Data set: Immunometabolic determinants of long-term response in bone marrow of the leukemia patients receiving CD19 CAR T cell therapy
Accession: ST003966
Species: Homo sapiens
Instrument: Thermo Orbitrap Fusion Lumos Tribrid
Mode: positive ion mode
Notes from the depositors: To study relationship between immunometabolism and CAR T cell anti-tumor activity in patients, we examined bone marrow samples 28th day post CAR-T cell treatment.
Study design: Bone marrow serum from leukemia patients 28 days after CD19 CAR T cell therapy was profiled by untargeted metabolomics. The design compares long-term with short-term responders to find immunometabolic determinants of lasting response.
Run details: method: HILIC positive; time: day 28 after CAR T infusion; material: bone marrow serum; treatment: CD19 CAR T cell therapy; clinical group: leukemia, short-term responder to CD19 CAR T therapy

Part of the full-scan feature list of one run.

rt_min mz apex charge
0.04 285.0945 1.9e6 1
0.04 253.1046 9.7e5 1
0.04 276.1958 8.3e5 1
0.04 311.1854 7.6e5 1
0.04 148.0968 5.7e5 -
0.04 294.2065 3.1e5 -
0.04 163.1481 3.1e5 -
0.04 214.9876 2.9e5 -
0.04 81.0698 2.8e5 -
0.04 128.0706 2.7e5 -
0.04 207.1240 2.5e5 -
0.04 169.0859 2.3e5 -
0.04 228.2323 2.3e5 -
0.04 371.3156 2.1e5 -
0.04 578.9054 2.1e5 -
0.04 163.0753 2.1e5 -
0.04 293.1747 1.9e5 -
0.05 294.1338 1.7e6 -
0.05 194.1175 1.3e6 -
0.05 244.1908 1.2e6 1
0.05 209.1536 9.3e5 1
0.05 102.1277 7.2e5 -
0.05 97.0396 6.7e5 -
0.05 222.1126 5.5e5 -
0.05 172.1332 4.4e5 -
0.05 198.1852 4.1e5 -
0.05 362.1573 3.8e5 -
0.05 232.9982 3.5e5 -
0.05 170.1175 3.5e5 -
0.05 212.1645 3.2e5 -
0.05 346.2771 2.7e5 -
0.05 106.0862 2.6e5 -
0.05 92.0369 2.5e5 -
0.05 107.0855 2.5e5 -
0.05 198.1488 2.2e5 -
0.05 250.1785 2.0e5 -
0.05 200.9966 1.9e5 -
0.05 214.1801 1.8e5 -
0.06 258.2065 3.6e5 -
0.07 199.0012 4.6e5 -
0.07 229.1993 2.8e5 -
0.08 83.0603 1.9e6 -
0.08 86.0964 4.8e5 -
0.09 203.0620 4.5e5 -
0.09 416.2644 3.5e5 -
0.09 308.2797 2.9e5 -
0.09 112.0757 5.0e5 -
0.09 178.2879 4.0e5 -
0.12 280.1543 3.5e5 1
0.13 83.0603 2.0e6 -
0.13 179.1179 2.2e5 -
0.13 264.1809 2.0e5 -
0.15 114.0913 1.3e6 -
0.15 253.0205 7.3e5 -
0.15 280.1365 6.3e5 -
0.15 338.1575 3.4e5 -
0.15 287.1101 2.1e5 -
0.16 532.2512 2.1e6 -
0.16 74.0964 1.8e6 1
0.16 124.0869 1.6e6 -
0.16 460.2035 4.7e5 -
0.16 156.1131 4.1e5 -
0.16 147.0805 3.6e5 -
0.16 111.0553 2.5e5 -
0.16 165.9829 2.1e5 -
0.16 283.1751 2.0e5 -
0.16 272.1502 1.9e5 -
0.17 83.0603 2.1e6 -
0.17 266.1654 9.3e5 -
0.17 239.1489 5.3e5 -
0.17 356.1679 4.4e5 -
0.17 575.2553 2.5e5 -
0.18 186.9953 2.7e5 -
0.19 126.1364 5.8e5 -
0.21 296.1317 2.1e5 -
0.22 74.0964 1.6e6 -
0.30 146.9804 2.6e5 -
0.33 114.0913 1.2e6 -
0.34 147.0553 3.8e5 -
0.36 74.0964 1.4e6 -
0.36 210.0091 2.8e5 -
0.37 114.0913 1.2e6 -
0.38 261.1600 3.4e5 -
0.41 83.0604 1.9e6 -
0.41 118.0862 2.1e5 -
0.41 264.1381 2.0e5 -
0.42 211.9932 3.7e5 -
0.43 74.0964 1.3e6 1
0.43 114.0913 1.2e6 -
0.44 178.2876 3.9e5 -
0.45 186.9948 2.3e5 -
0.46 113.0709 2.4e5 -
0.48 264.1728 4.4e5 -
0.50 363.1802 1.9e5 -
0.51 83.0604 2.0e6 -
0.51 195.1226 1.3e6 -
0.51 264.1428 5.0e5 -
0.52 74.0964 1.5e6 -
0.52 236.1840 2.1e5 -
0.53 254.0179 2.1e5 -
0.54 114.0913 1.1e6 -
0.55 267.1421 3.0e5 -
0.56 217.1047 7.1e5 -
0.56 104.9923 4.8e5 -
0.56 268.9983 4.0e5 -
0.56 158.9640 3.3e5 -
0.56 261.1310 3.0e5 -
0.56 313.2358 1.9e5 -
0.56 322.9701 1.8e5 -
0.58 262.1440 7.1e5 -
0.59 124.0869 1.5e6 -
0.59 279.1421 5.3e5 -
0.59 168.9825 2.9e5 -
0.60 288.2534 1.8e6 -
0.60 229.0038 1.5e6 -
0.60 114.0913 1.4e6 -
0.60 279.0933 3.7e5 -
0.61 208.9986 2.1e5 -
0.61 137.0709 1.8e5 -
0.62 264.1762 5.3e5 1
0.62 128.1070 5.0e5 -
0.62 250.0253 3.7e5 -
0.63 166.0975 4.6e5 -
0.64 256.3000 2.5e5 -
0.64 234.1490 2.0e5 -
0.66 289.2569 3.1e5 -
0.67 171.1492 4.0e5 -
0.69 533.2545 8.0e5 -
0.70 230.0040 2.1e5 -
0.71 114.0913 1.1e6 -
0.71 205.1335 2.3e5 -
0.71 264.1381 2.0e5 -
0.71 396.1990 1.8e5 -
0.72 335.0107 1.8e6 -
0.72 124.0869 1.6e6 -
0.72 339.9659 2.5e5 -
0.73 83.0604 2.0e6 -
0.73 149.0961 1.7e6 -
0.73 264.1466 4.7e5 -
0.74 266.1386 1.5e6 -
0.74 429.3726 7.9e5 1
0.74 230.1400 3.3e5 -
0.75 256.0279 2.6e5 -
0.75 191.0703 2.5e5 -
0.76 181.0860 5.0e5 -
0.76 247.0272 3.9e5 -
0.76 261.0431 2.3e5 -
0.77 271.0271 7.5e5 -
0.77 248.0587 2.3e5 -
0.77 275.0220 1.9e5 -
0.77 179.0703 1.9e5 -
0.78 124.0393 5.8e5 -
0.78 396.1473 3.2e5 -
0.78 236.0588 2.7e5 -
0.78 292.0852 2.4e5 -
0.78 141.0546 1.8e5 -
0.79 114.0913 1.2e6 -
0.79 408.1475 1.0e6 1
0.79 354.0718 5.6e5 -
0.79 123.0998 5.3e5 -
0.79 197.0808 4.9e5 -
0.79 412.1789 4.2e5 -
0.79 219.1017 3.5e5 -
0.79 165.0546 3.2e5 -
0.79 150.0994 2.0e5 -
0.79 264.1808 1.9e5 -
0.79 410.1632 1.9e5 -
0.79 229.0862 1.9e5 -
0.79 224.0225 4.3e5 -
0.79 251.1853 2.8e5 -
0.79 178.2900 2.3e5 -
0.80 386.0616 2.0e6 -
0.80 208.0274 1.3e6 -
0.80 242.0143 7.2e5 -
0.80 144.9822 6.7e5 -
0.80 225.0541 4.3e5 -
0.80 127.0389 3.0e5 -
0.80 299.0586 2.9e5 -
0.80 311.0585 1.9e5 -
0.81 380.1161 1.7e6 1
0.81 285.0428 1.5e6 -
0.81 205.0859 1.2e6 -
0.81 114.0913 1.0e6 -
0.81 102.1277 8.0e5 -
0.81 300.1594 4.0e5 1
0.81 190.0863 3.4e5 -
0.81 352.0848 2.8e5 -
0.81 126.1107 2.7e5 -
0.81 249.1598 2.6e5 -
0.82 74.0964 1.5e6 -
0.82 274.1438 1.2e6 -
0.82 176.0707 6.2e5 -
0.82 139.1230 6.1e5 -
0.82 233.0116 3.9e5 -
0.82 152.0706 3.6e5 -
0.82 163.0390 2.3e5 -
0.83 492.3235 1.9e6 1
0.83 419.2347 1.1e6 -
0.83 356.1162 8.7e5 -
0.84 411.3985 1.4e6 -
